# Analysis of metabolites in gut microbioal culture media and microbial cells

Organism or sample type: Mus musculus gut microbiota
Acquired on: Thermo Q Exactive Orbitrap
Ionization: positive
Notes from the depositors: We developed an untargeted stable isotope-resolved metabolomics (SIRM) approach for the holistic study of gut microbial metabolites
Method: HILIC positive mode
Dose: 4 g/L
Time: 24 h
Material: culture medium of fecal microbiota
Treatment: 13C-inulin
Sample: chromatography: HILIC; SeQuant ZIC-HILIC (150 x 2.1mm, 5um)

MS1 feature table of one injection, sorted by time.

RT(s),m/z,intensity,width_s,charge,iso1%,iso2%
237,120.0389,2.0e6,10,-,-,-
237,132.0389,1.5e6,9,-,-,-
237,88.0583,1.4e6,7,-,-,-
237,118.0323,1.3e6,11,-,-,-
237,272.1235,1.3e6,13,-,-,-
237,174.0219,1.2e6,9,-,-,-
237,435.2000,1.1e6,10,-,-,-
237,233.0321,1.0e6,7,-,-,-
237,383.1917,9.6e5,9,-,-,-
237,188.0478,9.6e5,6,-,-,-
237,559.3075,9.5e5,13,-,-,-
237,309.0863,9.5e5,7,-,-,-
237,130.0322,7.7e5,10,-,-,-
238,271.0960,3.9e6,16,-,-,-
238,226.0474,2.7e6,9,-,-,-
238,224.0408,1.8e6,7,-,-,-
238,330.1652,1.6e6,14,-,-,-
238,185.0708,1.1e6,9,-,-,-
238,192.0689,9.9e5,7,-,-,-
238,190.0494,6.3e5,11,-,-,-
240,215.1023,2.1e6,7,-,-,-
240,121.0510,1.4e6,6,-,-,-
240,194.0755,1.1e6,6,-,-,-
240,162.1044,1.0e6,7,-,-,-
240,122.0544,6.3e5,6,-,-,-
241,152.0840,2.1e6,9,-,-,-
241,121.0875,1.4e6,9,-,-,-
241,173.0919,1.3e6,17,-,-,-
241,214.9941,1.2e6,9,-,-,-
241,194.0922,1.1e6,11,-,-,-
241,139.0978,9.2e5,6,-,-,-
243,227.1386,4.9e6,14,1,11,-
243,151.0807,3.8e6,9,-,-,-
243,271.1071,2.7e6,9,-,-,-
243,153.0874,2.0e6,9,-,-,-
243,152.0451,1.4e6,19,-,-,-
243,210.0871,8.7e5,9,-,-,-
243,154.0907,7.3e5,9,-,-,-
243,176.1124,6.7e5,7,-,-,-
244,219.1238,3.3e6,10,-,-,-
244,187.1075,3.0e6,11,1,13,-
244,287.0459,2.2e6,17,-,-,-
244,400.2454,1.3e6,19,-,-,-
244,232.1837,1.2e6,13,-,-,-
244,222.1080,9.3e5,11,-,-,-
244,297.1552,7.1e5,14,-,-,-
245,115.0415,6.5e6,9,-,-,-
245,89.1078,6.4e6,11,-,-,-
245,113.0348,5.3e6,7,1,12,-
245,233.1492,4.5e6,10,1,11,-
245,316.1861,4.0e6,20,1,14,-
245,123.0554,3.5e6,13,-,-,-
245,401.2489,3.3e6,16,-,-,-
245,239.1135,2.4e6,11,-,-,-
245,440.2494,2.2e6,20,1,18,-
245,442.2392,2.1e6,11,-,-,-
245,116.0448,1.8e6,9,-,-,-
245,449.2051,1.8e6,13,1,17,-
245,259.1286,1.5e6,9,-,-,-
245,245.0586,1.5e6,14,-,-,-
245,140.0681,1.5e6,9,-,-,-
245,230.1131,1.3e6,10,-,-,-
245,266.1243,1.0e6,10,-,-,-
245,278.9945,1.0e6,13,-,-,-
245,251.1025,9.9e5,10,-,-,-
245,118.0817,9.6e5,10,-,-,-
245,288.0492,9.0e5,14,-,-,-
245,285.0389,8.9e5,11,-,-,-
245,250.0931,8.9e5,7,-,-,-
245,483.2915,8.2e5,13,-,-,-
245,197.0377,7.8e5,11,-,-,-
245,134.1175,7.6e5,10,-,-,-
245,213.0691,7.4e5,24,-,-,-
245,288.1333,7.3e5,9,-,-,-
245,348.1579,6.9e5,13,-,-,-
245,401.2217,6.5e5,14,-,-,-
247,443.2420,5.1e6,10,-,-,-
247,251.1134,4.1e6,13,-,-,-
247,234.0767,1.4e6,7,-,-,-
247,132.0965,9.3e5,11,-,-,-
247,455.2615,8.5e5,11,-,-,-
247,195.0875,7.8e5,10,-,-,-
247,302.9952,6.5e5,14,-,-,-
248,278.1130,2.3e6,10,-,-,-
248,402.2245,1.8e6,16,-,-,-
248,230.1019,1.7e6,14,-,-,-
248,203.1024,1.2e6,19,-,-,-
248,280.1282,8.6e5,10,-,-,-
248,146.1650,7.8e5,11,-,-,-
250,273.1202,6.2e6,11,-,-,-
250,274.1235,5.3e6,11,-,-,-
250,149.0459,4.5e6,19,-,-,-
250,275.1269,4.2e6,11,-,-,-
250,276.1301,4.1e6,11,1,27,-
250,240.1354,2.8e6,13,-,-,-
250,146.0810,2.7e6,23,-,-,-
250,272.1169,1.8e6,11,-,-,-
250,270.1092,1.1e6,17,-,-,-
250,253.1290,9.7e5,14,-,-,-
250,131.0162,8.8e5,17,-,-,-
250,118.0820,8.8e5,19,-,-,-
250,190.0860,7.7e5,17,-,-,-
250,309.1551,7.1e5,14,-,-,-
251,268.1035,3.2e6,11,-,-,-
251,133.0228,1.3e6,19,-,-,-
251,222.0794,1.0e6,14,-,-,-
251,132.0970,1.0e6,19,-,-,-
251,271.1135,8.8e5,11,-,-,-
253,181.0432,5.7e6,11,-,-,-
253,310.1672,2.3e6,13,-,-,-
253,185.1282,2.1e6,10,-,-,-
253,237.1431,2.0e6,11,-,-,-
253,203.1388,1.9e6,13,-,-,-
253,236.1398,1.3e6,13,-,-,-
253,115.0318,1.3e6,13,-,-,-
253,161.0370,9.8e5,23,-,-,-
253,331.1969,9.4e5,11,-,-,-
253,180.0401,9.3e5,23,-,-,-
253,151.0864,8.9e5,13,-,-,-
253,181.0515,8.3e5,9,-,-,-
253,238.1466,7.6e5,13,-,-,-
253,249.0977,7.2e5,14,-,-,-
253,207.0875,7.2e5,17,-,-,-
253,269.0587,6.3e5,13,-,-,-
254,99.0557,3.4e6,10,-,-,-
254,173.0378,2.2e6,13,-,-,-
254,81.0453,2.0e6,11,-,-,-
254,236.1046,1.5e6,13,-,-,-
254,399.2330,1.1e6,16,-,-,-
254,305.0020,9.5e5,16,-,-,-
254,258.1445,8.5e5,31,-,-,-
254,174.0760,8.0e5,16,-,-,-
254,340.1971,7.3e5,10,-,-,-
255,447.1637,4.8e6,19,-,-,-
255,189.1231,3.9e6,19,-,-,-
255,350.1702,2.9e6,10,1,14,-
255,369.1760,1.5e6,11,-,-,-
255,446.1598,1.2e6,19,-,-,-
255,147.1029,1.2e6,7,-,-,-
255,148.1062,1.0e6,9,-,-,-
255,320.1809,9.4e5,9,-,-,-
255,534.2658,9.0e5,20,-,-,-
255,258.1232,8.1e5,9,-,-,-
255,274.1391,7.8e5,11,-,-,-
255,194.1027,7.1e5,9,-,-,-
255,231.1336,6.8e5,24,-,-,-
257,242.1130,6.6e6,9,1,12,-
257,155.0813,6.0e6,9,1,10,-
257,286.1391,4.7e6,9,1,16,-
257,429.2353,4.2e6,9,-,-,-
257,260.1025,4.1e6,7,1,12,-
257,185.0919,3.8e6,9,1,10,-
257,336.1038,3.6e6,10,1,11,-
257,219.0253,2.7e6,9,-,-,-
257,186.0759,2.6e6,7,-,-,-
257,253.1178,2.6e6,7,-,-,-
257,236.0510,2.4e6,7,-,-,-
257,366.1764,2.4e6,7,-,-,-
257,211.1074,2.3e6,9,-,-,-
257,428.2224,2.2e6,9,-,-,-
257,526.1955,2.1e6,9,1,25,-
257,241.1291,2.0e6,7,-,-,-
257,261.0901,1.8e6,7,-,-,-
257,295.1396,1.7e6,9,-,-,-
257,167.0813,1.7e6,7,-,-,-
257,110.9394,1.6e6,7,-,-,-
257,343.1970,1.6e6,19,-,-,-
257,359.1914,1.6e6,10,-,-,-
257,233.0409,1.5e6,7,-,-,-
257,238.1068,1.5e6,9,-,-,-
257,223.1111,1.4e6,21,-,-,-
257,228.0797,1.3e6,7,-,-,-
257,247.0742,1.3e6,7,-,-,-
257,182.9601,1.2e6,7,-,-,-
257,355.2161,1.2e6,9,-,-,-
257,472.2437,1.1e6,10,-,-,-
257,121.0398,1.1e6,7,-,-,-
257,357.2124,1.0e6,10,-,-,-
257,321.2013,9.6e5,9,-,-,-
257,405.2624,9.3e5,7,-,-,-
257,234.1331,9.3e5,14,-,-,-
257,245.1234,9.0e5,7,-,-,-
257,192.0688,9.0e5,7,-,-,-
257,165.9990,8.7e5,9,-,-,-
257,153.9790,8.6e5,6,-,-,-
257,188.0916,8.5e5,11,-,-,-
257,283.1393,7.6e5,9,-,-,-
257,150.0294,7.6e5,7,-,-,-
257,467.2257,7.5e5,9,-,-,-
257,207.0705,7.2e5,24,-,-,-
257,206.1300,7.1e5,9,-,-,-
257,230.1318,7.1e5,9,-,-,-
257,322.0228,7.0e5,6,-,-,-
257,311.0182,7.0e5,6,-,-,-
257,286.0850,6.5e5,10,-,-,-
258,209.0920,5.7e6,9,1,11,-
258,163.0526,5.4e6,11,-,-,-
258,128.0706,5.3e6,10,-,-,-
258,124.0394,5.2e6,9,-,-,-
258,269.1603,4.9e6,10,1,11,-
